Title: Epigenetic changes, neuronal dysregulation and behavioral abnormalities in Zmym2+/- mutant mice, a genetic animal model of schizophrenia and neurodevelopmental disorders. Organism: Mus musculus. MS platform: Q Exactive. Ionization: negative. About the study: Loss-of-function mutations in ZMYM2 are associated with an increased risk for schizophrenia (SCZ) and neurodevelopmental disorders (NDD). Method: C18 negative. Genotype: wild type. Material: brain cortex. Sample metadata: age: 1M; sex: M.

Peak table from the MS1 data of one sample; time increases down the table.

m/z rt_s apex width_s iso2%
133.999 1157 1.6e6 5 -
149.988 1157 5.9e5 3 -
131.036 1158 7.6e5 1 -
136.891 1158 7.9e5 3 -
146.011 1160 8.9e5 2 -
130.041 1162 5.6e5 1 -
157.052 1162 3.4e5 1 -
146.011 1162 7.3e5 1 -
149.989 1163 5.5e5 5 -
136.891 1163 8.4e5 3 -
139.015 1163 3.6e5 7 -
107.036 1164 1.0e6 1 -
145.052 1164 7.8e5 1 -
149.988 1164 6.2e5 1 -
130.041 1164 5.2e5 1 -
90.009 1164 4.2e5 1 -
133.052 1164 3.5e5 1 -
83.025 1164 6.4e5 5 -
157.052 1164 3.8e5 1 -
120.057 1164 3.5e5 1 -
136.891 1165 8.2e5 2 -
146.011 1165 1.0e6 6 -
110.007 1165 7.2e5 8 -
141.017 1165 6.9e5 5 -
149.988 1165 6.3e5 7 -
149.989 1165 6.1e5 7 -
123.056 1165 3.8e5 11 -
131.036 1167 1.0e6 1 -
90.009 1167 5.5e5 1 -
107.036 1167 9.0e5 2 -
145.052 1167 8.5e5 2 -
133.052 1167 3.6e5 2 -
130.041 1168 5.7e5 2 -
339.326 1168 1.8e6 5 -
150.002 1168 5.7e5 2 -
121.029 1168 5.5e5 2 -
157.052 1168 4.5e5 2 -
120.057 1168 4.2e5 2 -
172.063 1168 3.7e5 2 -
171.067 1168 3.5e5 2 -
136.891 1170 8.1e5 5 -
366.345 1170 3.3e5 6 -
365.342 1171 1.4e6 5 -
131.036 1171 7.9e5 1 -
150.991 1173 8.6e5 11 -
121.029 1173 6.4e5 7 -
141.017 1173 6.1e5 7 -
139.015 1173 3.8e5 12 -
133.999 1173 1.8e6 9 -
146.011 1173 9.9e5 15 -
123.003 1173 3.2e5 15 -
131.036 1174 5.9e5 1 -
145.052 1174 8.1e5 1 -
157.052 1174 4.1e5 1 -
116.025 1174 4.1e5 1 -
120.057 1174 3.5e5 2 -
172.063 1174 3.1e5 2 -
130.041 1175 5.1e5 1 -
134.895 1176 1.4e6 2 -
90.009 1176 1.1e6 1 -
131.036 1176 1.1e6 1 -
145.052 1176 6.6e5 1 -
107.036 1176 6.5e5 1 -
116.025 1176 4.4e5 1 -
107.044 1176 4.4e5 1 -
130.041 1176 4.0e5 1 -
141.017 1176 6.5e5 2 -
83.025 1176 4.8e5 2 -
107.036 1178 5.3e5 2 -
149.988 1178 6.1e5 6 -
133.999 1178 1.6e6 2 -
141.017 1178 7.3e5 14 -
149.989 1178 6.1e5 2 -
149.977 1178 3.5e5 2 -
131.036 1181 8.5e5 1 -
107.036 1182 4.8e5 2 -
141.020 1182 4.5e5 1 -
116.025 1182 3.4e5 1 -
157.052 1182 3.3e5 1 -
145.051 1182 3.2e5 1 -
150.991 1184 8.7e5 7 -
145.052 1184 9.2e5 2 -
149.988 1184 5.6e5 6 -
107.036 1185 6.9e5 1 -
133.999 1187 2.6e6 6 -
107.044 1187 2.4e6 1 -
134.894 1187 2.2e6 11 -
83.025 1187 2.0e6 1 2
130.041 1187 1.9e6 1 17
116.025 1187 1.8e6 1 -
157.052 1187 1.7e6 1 -
172.063 1187 1.4e6 1 -
92.025 1187 1.4e6 1 -
146.011 1187 1.3e6 5 -
91.030 1187 1.3e6 1 -
120.057 1187 1.2e6 1 -
150.991 1187 1.2e6 8 -
118.041 1187 1.2e6 1 -
133.052 1187 1.2e6 1 -
117.021 1187 1.1e6 1 -
